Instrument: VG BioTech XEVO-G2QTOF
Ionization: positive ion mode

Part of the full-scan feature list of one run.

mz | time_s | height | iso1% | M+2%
705.220 | 257 | 7.2e2 | - | -
529.208 | 257 | 1.0e3 | 29 | -
581.200 | 257 | 1.0e3 | - | -
493.191 | 257 | 7.9e2 | - | -
493.184 | 257 | 7.3e2 | - | -
151.112 | 257 | 7.5e2 | - | -
529.217 | 257 | 6.3e2 | - | -
511.203 | 257 | 3.6e2 | - | -
197.119 | 257 | 5.4e2 | - | -
372.213 | 257 | 4.1e2 | - | -
610.187 | 258 | 3.8e2 | - | -
551.111 | 258 | 4.0e2 | - | -
511.193 | 258 | 6.2e2 | - | -
611.164 | 258 | 5.8e2 | - | -
650.217 | 258 | 5.3e2 | - | -
655.164 | 259 | 4.4e2 | 38 | -
551.103 | 259 | 4.6e2 | - | -
637.146 | 259 | 4.3e2 | - | -
169.979 | 259 | 3.9e2 | - | -
655.174 | 259 | 5.3e2 | 31 | -
529.201 | 259 | 4.7e2 | - | -
237.147 | 259 | 3.8e2 | - | -
637.164 | 259 | 6.0e2 | - | -
580.188 | 259 | 5.8e2 | - | -
666.220 | 260 | 7.7e2 | - | -
255.159 | 260 | 3.9e2 | - | -
666.228 | 260 | 5.8e2 | - | -
163.039 | 260 | 6.2e2 | 19 | -
580.199 | 260 | 4.2e2 | - | -
565.156 | 260 | 4.5e2 | - | -
141.091 | 260 | 4.1e2 | - | -
636.239 | 260 | 3.9e2 | - | -
416.256 | 260 | 3.7e2 | - | -
651.235 | 260 | 4.4e2 | - | -
207.137 | 260 | 4.4e2 | - | -
511.209 | 261 | 4.0e2 | - | -
650.235 | 261 | 7.2e2 | - | -
622.244 | 261 | 4.9e2 | - | -
595.179 | 261 | 3.8e2 | - | -
511.195 | 261 | 1.1e3 | - | -
705.238 | 261 | 5.9e2 | - | -
450.113 | 261 | 6.8e2 | - | -
210.158 | 261 | 6.5e2 | - | -
288.059 | 261 | 4.6e2 | - | -
134.104 | 261 | 4.7e2 | - | -
652.235 | 261 | 4.1e2 | - | -
416.271 | 261 | 3.8e2 | - | -
416.263 | 262 | 5.0e2 | - | -
405.130 | 262 | 8.5e2 | - | -
563.191 | 262 | 6.7e2 | - | -
705.230 | 262 | 8.6e2 | 40 | -
450.112 | 262 | 6.7e2 | - | -
186.956 | 262 | 4.6e2 | - | -
173.131 | 262 | 4.0e2 | - | -
409.163 | 262 | 1.0e3 | - | -
149.133 | 262 | 4.9e2 | - | -
405.119 | 262 | 6.3e2 | - | -
424.118 | 262 | 4.2e2 | - | -
483.215 | 262 | 6.3e2 | 45 | -
450.122 | 262 | 4.6e2 | - | -
705.240 | 263 | 9.8e2 | - | -
579.207 | 263 | 4.0e2 | - | -
705.215 | 263 | 4.2e2 | - | -
581.208 | 264 | 1.0e3 | 46 | 12
130.965 | 264 | 4.3e2 | - | -
405.137 | 264 | 5.3e2 | - | -
169.978 | 264 | 4.0e2 | - | -
580.185 | 264 | 4.7e2 | - | -
606.257 | 264 | 4.0e2 | - | -
141.089 | 264 | 3.8e2 | - | -
141.092 | 265 | 3.5e2 | - | -
317.065 | 265 | 9.4e2 | - | -
580.195 | 265 | 5.2e2 | - | -
479.120 | 265 | 6.2e2 | - | -
606.265 | 265 | 5.1e2 | 31 | -
192.146 | 265 | 4.9e2 | - | -
579.204 | 265 | 4.8e2 | - | -
595.170 | 266 | 3.9e2 | 21 | -
606.251 | 266 | 3.6e2 | - | -
580.206 | 266 | 5.0e2 | - | -
416.270 | 266 | 5.0e2 | 45 | -
128.949 | 266 | 3.8e2 | - | -
317.069 | 266 | 7.1e2 | - | -
651.202 | 266 | 8.4e2 | 20 | -
416.257 | 266 | 4.5e2 | - | -
151.109 | 266 | 4.0e2 | - | -
609.169 | 266 | 4.5e2 | - | -
744.737 | 266 | 3.6e2 | - | -
499.200 | 266 | 4.8e2 | - | -
744.941 | 266 | 3.6e2 | - | -
744.750 | 266 | 4.4e2 | - | -
931.155 | 266 | 3.7e2 | - | -
744.545 | 267 | 3.7e2 | - | -
371.207 | 267 | 8.8e2 | - | -
930.675 | 267 | 6.5e2 | 78 | -
416.265 | 267 | 5.1e2 | - | -
151.114 | 267 | 3.8e2 | - | -
449.114 | 267 | 8.2e2 | - | -
930.915 | 267 | 5.4e2 | - | -
163.041 | 267 | 4.3e2 | - | -
583.218 | 267 | 5.5e2 | - | -
835.278 | 267 | 5.4e2 | - | -
253.145 | 267 | 3.9e2 | - | -
651.226 | 267 | 7.7e2 | - | -
745.341 | 267 | 4.1e2 | - | -
745.328 | 267 | 4.6e2 | - | -
609.164 | 267 | 1.1e3 | 22 | -
931.410 | 267 | 4.2e2 | - | -
745.158 | 267 | 3.7e2 | - | -
744.932 | 268 | 5.7e2 | - | -
745.139 | 268 | 6.0e2 | - | -
450.113 | 268 | 3.6e2 | - | -
210.156 | 268 | 5.6e2 | - | -
931.184 | 268 | 4.9e2 | - | -
586.247 | 268 | 6.3e2 | 41 | -
535.110 | 268 | 4.0e2 | - | -
158.006 | 268 | 3.7e2 | - | -
219.120 | 268 | 1.0e3 | - | -
294.634 | 268 | 6.2e2 | - | -
588.256 | 268 | 5.2e2 | - | -
169.977 | 268 | 4.2e2 | - | -
293.629 | 268 | 7.3e2 | - | -
220.125 | 268 | 4.8e2 | - | -
535.104 | 268 | 4.4e2 | - | -
285.626 | 269 | 4.1e2 | - | -
744.741 | 269 | 4.0e2 | - | -
587.259 | 269 | 3.7e2 | - | -
219.117 | 269 | 1.1e3 | 30 | -
589.263 | 269 | 5.2e2 | - | -
158.005 | 269 | 4.2e2 | - | -
211.125 | 269 | 3.9e2 | - | -
677.248 | 269 | 4.6e2 | - | -
588.262 | 269 | 9.1e2 | - | -
149.045 | 269 | 4.5e2 | - | -
651.225 | 269 | 4.3e2 | - | -
435.118 | 269 | 7.8e2 | - | -
679.230 | 270 | 4.9e2 | - | -
835.258 | 270 | 1.1e3 | 50 | 28
679.246 | 270 | 5.6e2 | - | -
583.220 | 270 | 3.8e2 | 45 | -
835.305 | 270 | 6.4e2 | - | -
618.239 | 270 | 4.7e2 | - | -
110.020 | 270 | 5.1e2 | - | -
637.239 | 270 | 5.4e2 | - | -
606.251 | 270 | 4.9e2 | - | -
186.956 | 270 | 3.7e2 | - | -
632.182 | 271 | 5.2e2 | - | -
219.118 | 271 | 4.0e2 | - | -
660.256 | 271 | 5.9e2 | - | -
664.206 | 271 | 5.7e2 | 43 | -
211.163 | 271 | 3.5e2 | - | -
434.124 | 271 | 9.4e2 | - | -
163.036 | 271 | 5.1e2 | - | -
135.082 | 271 | 4.4e2 | - | -
372.208 | 271 | 4.2e2 | - | -
664.226 | 271 | 4.0e2 | - | -
527.191 | 271 | 4.0e2 | - | -
416.255 | 271 | 7.0e2 | - | -
1020.413 | 271 | 5.0e2 | - | -
138.098 | 271 | 3.6e2 | - | -
410.166 | 271 | 9.3e2 | - | -
210.157 | 271 | 8.0e2 | - | -
595.310 | 271 | 7.1e2 | 21 | -
660.236 | 271 | 5.3e2 | - | -
112.017 | 271 | 3.9e2 | - | -
1021.412 | 272 | 4.1e2 | - | -
149.132 | 272 | 9.0e2 | - | -
651.215 | 272 | 8.2e2 | - | -
637.263 | 272 | 7.5e2 | - | -
690.222 | 272 | 6.3e2 | 64 | 17
135.080 | 272 | 5.3e2 | - | -
193.158 | 272 | 7.5e2 | - | -
410.170 | 272 | 7.1e2 | - | -
690.233 | 272 | 6.6e2 | - | -
393.190 | 272 | 4.5e2 | 39 | -
637.239 | 272 | 9.5e2 | - | -
411.167 | 272 | 6.8e2 | - | -
135.116 | 272 | 4.9e2 | - | -
173.132 | 272 | 7.7e2 | - | -
138.100 | 272 | 4.8e2 | - | -
646.269 | 272 | 4.2e2 | - | -
449.096 | 272 | 8.7e2 | - | -
173.129 | 272 | 5.2e2 | - | -
134.105 | 272 | 9.1e2 | - | -
163.148 | 272 | 5.2e2 | - | -
777.242 | 272 | 6.9e2 | 57 | -
604.253 | 272 | 5.9e2 | - | -
410.152 | 272 | 3.7e2 | - | -
595.310 | 273 | 3.9e2 | - | -
411.175 | 273 | 6.4e2 | - | -
1020.401 | 273 | 6.0e2 | 33 | -
651.208 | 273 | 1.0e3 | - | -
678.219 | 273 | 4.3e2 | - | -
416.264 | 273 | 8.4e2 | - | -
628.261 | 273 | 4.5e2 | - | -
672.216 | 273 | 4.8e2 | - | -
186.958 | 273 | 4.4e2 | - | -
434.117 | 273 | 3.8e2 | - | -
778.253 | 273 | 4.3e2 | 51 | -
594.318 | 273 | 3.8e2 | - | -
625.158 | 273 | 4.4e2 | 29 | -
628.262 | 274 | 8.8e2 | 43 | -
777.253 | 274 | 8.6e2 | - | -
646.265 | 274 | 3.9e2 | - | -
211.131 | 274 | 4.5e2 | - | -
301.075 | 274 | 5.8e2 | - | -
660.228 | 274 | 3.8e2 | - | -
253.146 | 274 | 4.8e2 | - | -
624.280 | 274 | 3.9e2 | - | -
579.193 | 274 | 5.3e2 | - | -
130.007 | 274 | 3.6e2 | - | -
834.297 | 274 | 7.8e2 | - | -
646.262 | 274 | 3.8e2 | - | -
651.229 | 275 | 1.0e3 | - | -
186.954 | 275 | 4.5e2 | - | -
535.104 | 275 | 7.7e2 | 18 | -
209.151 | 275 | 5.3e2 | - | -
163.039 | 275 | 4.9e2 | - | -
630.196 | 275 | 4.4e2 | - | -
301.071 | 275 | 6.2e2 | - | -
465.124 | 275 | 5.1e2 | - | -
707.236 | 275 | 3.5e2 | - | -
679.241 | 275 | 3.8e2 | - | -
130.966 | 276 | 5.2e2 | - | -
171.993 | 276 | 3.9e2 | - | -
664.202 | 276 | 3.8e2 | - | -
253.143 | 276 | 3.5e2 | - | -
628.257 | 276 | 5.8e2 | - | -
609.289 | 276 | 4.6e2 | - | -
706.237 | 276 | 1.0e3 | - | -
535.106 | 276 | 5.7e2 | - | -
133.104 | 276 | 3.8e2 | - | -
649.228 | 276 | 7.6e2 | - | -
169.978 | 276 | 5.1e2 | - | -
609.299 | 276 | 4.8e2 | - | -
112.018 | 276 | 4.4e2 | - | -
664.209 | 276 | 3.9e2 | - | -
678.256 | 277 | 5.5e2 | - | -
186.953 | 277 | 3.9e2 | - | -
433.109 | 277 | 4.9e2 | - | -
706.231 | 277 | 5.1e2 | - | -
163.038 | 277 | 5.4e2 | - | -
625.157 | 278 | 3.8e2 | - | -
590.280 | 278 | 6.6e2 | - | -
590.287 | 278 | 4.1e2 | - | -
128.950 | 278 | 4.0e2 | - | -
634.208 | 278 | 6.0e2 | - | -
158.003 | 278 | 6.2e2 | - | -
777.246 | 279 | 8.0e2 | 38 | -
588.260 | 279 | 7.3e2 | - | -
651.235 | 279 | 9.5e2 | - | -
705.246 | 279 | 3.6e2 | - | -
449.111 | 279 | 8.1e2 | - | -
631.196 | 279 | 1.0e3 | - | -
119.086 | 279 | 4.5e2 | - | -
605.274 | 279 | 4.4e2 | - | -
509.194 | 279 | 4.8e2 | - | -
606.273 | 279 | 3.6e2 | - | -
777.261 | 279 | 9.1e2 | 38 | 24
465.193 | 279 | 3.7e2 | - | -
678.249 | 279 | 3.5e2 | - | -
777.276 | 280 | 6.2e2 | - | -
635.220 | 280 | 5.8e2 | - | -
651.216 | 280 | 8.5e2 | - | -
463.113 | 280 | 3.7e2 | - | -
186.953 | 280 | 3.7e2 | - | -
651.248 | 280 | 6.2e2 | - | -
130.006 | 280 | 4.0e2 | - | -
163.038 | 280 | 4.1e2 | - | -
634.201 | 281 | 8.6e2 | 20 | -
509.183 | 281 | 8.3e2 | - | -
590.274 | 281 | 5.5e2 | - | -
450.123 | 281 | 4.9e2 | - | -
606.263 | 281 | 4.2e2 | - | -
664.201 | 281 | 9.3e2 | 29 | 10
609.168 | 282 | 4.4e2 | - | -
661.244 | 283 | 3.7e2 | - | -
649.205 | 283 | 7.9e2 | - | -
527.198 | 283 | 7.7e2 | - | -
186.957 | 283 | 4.3e2 | - | -
644.170 | 283 | 5.5e2 | - | -
662.241 | 283 | 7.0e2 | - | -
625.152 | 283 | 8.2e2 | - | -
563.209 | 283 | 3.6e2 | - | -
527.188 | 284 | 8.7e2 | 22 | 33
636.253 | 284 | 3.6e2 | - | -
625.170 | 284 | 6.5e2 | - | -
645.175 | 284 | 4.8e2 | 59 | -
529.201 | 284 | 3.5e2 | - | -
834.278 | 284 | 5.6e2 | - | -
509.179 | 284 | 9.2e2 | 19 | 21
627.182 | 284 | 4.4e2 | - | -
609.162 | 284 | 5.4e2 | - | -
133.101 | 284 | 4.4e2 | - | -
634.214 | 284 | 3.7e2 | - | -
546.205 | 284 | 5.1e2 | - | -
209.154 | 284 | 1.0e3 | - | -
620.250 | 284 | 9.3e2 | 27 | -
545.190 | 284 | 7.2e2 | - | -
643.161 | 285 | 8.7e2 | - | -
565.211 | 285 | 8.7e2 | 25 | -
706.236 | 285 | 5.5e2 | - | -
439.197 | 285 | 7.8e2 | 15 | -
643.179 | 285 | 7.3e2 | - | -
527.199 | 285 | 5.2e2 | - | -
634.228 | 285 | 9.9e2 | - | -
545.213 | 285 | 6.2e2 | - | -
631.197 | 285 | 4.8e2 | - | -
627.167 | 285 | 4.4e2 | - | -
449.115 | 285 | 3.6e2 | - | -
633.224 | 285 | 7.6e2 | - | -
819.275 | 285 | 4.8e2 | - | -
211.123 | 285 | 4.4e2 | 17 | -
611.181 | 285 | 4.0e2 | - | -
632.195 | 285 | 9.0e2 | - | -
630.187 | 286 | 1.0e3 | - | -
631.215 | 286 | 4.7e2 | - | -
632.229 | 286 | 1.1e3 | - | -
565.210 | 286 | 8.2e2 | - | -
439.207 | 286 | 3.9e2 | - | -
133.100 | 286 | 3.9e2 | - | -
560.390 | 286 | 3.5e2 | - | -
645.184 | 286 | 3.9e2 | - | -
158.965 | 286 | 8.1e2 | - | -
634.251 | 286 | 5.1e2 | - | -
606.267 | 286 | 5.2e2 | - | -
620.268 | 286 | 3.9e2 | - | -
433.118 | 286 | 4.3e2 | - | -
110.020 | 287 | 5.6e2 | - | -
565.201 | 287 | 4.4e2 | - | -
651.236 | 287 | 8.0e2 | - | -
819.304 | 287 | 4.7e2 | - | -
663.240 | 287 | 3.7e2 | - | -
819.278 | 287 | 7.7e2 | - | -
509.188 | 287 | 5.3e2 | - | -
652.230 | 287 | 4.7e2 | - | -
1295.399 | 287 | 4.1e2 | - | -
158.003 | 288 | 5.7e2 | - | -
632.205 | 288 | 5.7e2 | - | -
661.261 | 288 | 6.8e2 | - | -
664.254 | 288 | 4.7e2 | - | -
565.212 | 288 | 3.8e2 | - | -
661.238 | 288 | 6.3e2 | - | -
209.151 | 288 | 3.7e2 | - | -
836.279 | 288 | 4.4e2 | - | -
509.178 | 288 | 6.9e2 | - | -
761.270 | 288 | 4.7e2 | - | -
186.956 | 288 | 4.0e2 | - | -
661.251 | 288 | 1.0e3 | - | -
777.259 | 288 | 5.6e2 | - | -
112.017 | 288 | 4.1e2 | - | -
607.144 | 289 | 4.7e2 | - | -
664.253 | 289 | 5.1e2 | - | -
169.977 | 289 | 4.0e2 | - | -
625.158 | 289 | 6.6e2 | - | -
620.261 | 289 | 3.7e2 | - | -
661.257 | 289 | 9.4e2 | - | -
810.336 | 289 | 4.8e2 | 52 | -
128.951 | 289 | 3.6e2 | - | -
837.286 | 289 | 3.5e2 | - | -
634.222 | 289 | 5.8e2 | - | -
625.167 | 289 | 5.4e2 | - | -
818.296 | 290 | 5.4e2 | - | -
661.245 | 290 | 6.6e2 | - | -
130.965 | 290 | 5.7e2 | - | -
651.226 | 290 | 4.7e2 | - | -
810.345 | 290 | 5.7e2 | 51 | -
692.225 | 290 | 5.0e2 | - | -
810.352 | 290 | 4.1e2 | - | -
400.365 | 291 | 3.5e2 | - | -
527.187 | 291 | 5.6e2 | - | -
191.145 | 291 | 5.1e2 | - | -
678.239 | 291 | 4.6e2 | - | -
563.421 | 291 | 4.3e2 | - | -
836.308 | 291 | 3.8e2 | - | -
169.979 | 291 | 4.7e2 | - | -
562.404 | 291 | 9.7e2 | - | -
777.252 | 291 | 6.2e2 | - | -
809.323 | 291 | 4.9e2 | - | -
457.206 | 291 | 4.0e2 | - | -
678.247 | 292 | 4.6e2 | 35 | -
449.110 | 292 | 3.8e2 | - | -
553.241 | 292 | 4.1e2 | 54 | -
662.260 | 292 | 5.9e2 | - | -
163.039 | 292 | 4.5e2 | - | -
836.289 | 292 | 3.7e2 | - | -
563.406 | 292 | 3.6e2 | - | -
627.172 | 292 | 5.6e2 | 30 | -
835.262 | 292 | 4.9e2 | 36 | -
835.302 | 292 | 5.0e2 | - | -
808.334 | 292 | 8.5e2 | - | -
527.198 | 292 | 5.6e2 | - | -
111.020 | 292 | 1.0e3 | - | -
808.321 | 292 | 9.6e2 | - | -
562.421 | 292 | 6.7e2 | - | -
778.259 | 293 | 9.0e2 | - | -
209.152 | 293 | 6.2e2 | - | -
809.313 | 293 | 4.0e2 | - | -
301.625 | 293 | 4.7e2 | - | -
112.018 | 293 | 4.5e2 | - | -
